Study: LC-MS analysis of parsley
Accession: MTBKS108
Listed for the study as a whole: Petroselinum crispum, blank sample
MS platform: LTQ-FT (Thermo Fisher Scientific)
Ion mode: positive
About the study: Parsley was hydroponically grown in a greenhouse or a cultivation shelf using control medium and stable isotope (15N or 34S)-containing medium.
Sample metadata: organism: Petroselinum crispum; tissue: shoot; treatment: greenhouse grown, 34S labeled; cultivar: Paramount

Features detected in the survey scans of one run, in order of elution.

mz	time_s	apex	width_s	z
435.2901	6236	3.2e5	36	1
599.4090	6238	1.4e7	39	1
615.4054	6238	6.2e5	20	1
583.4160	6240	2.9e5	40	1
565.4058	6240	1.3e5	20	1
926.5846	6260	7.4e5	28	1
585.4528	6264	1.2e5	19	1
550.3898	6266	4.8e5	18	1
505.3310	6268	2.1e6	16	1
536.3740	6268	5.2e5	16	1
1026.6854	6268	3.2e5	12	1
527.3141	6268	3.2e5	18	1
1031.6422	6268	2.4e5	12	1
601.4218	6280	1.5e5	16	1
583.4152	6284	4.3e5	17	1
806.5430	6292	2.0e5	15	1
758.5700	6295	6.1e5	25	1
836.5375	6297	1.4e5	23	-
651.1544	6307	1.3e6	13	1
745.0939	6307	1.7e5	11	1
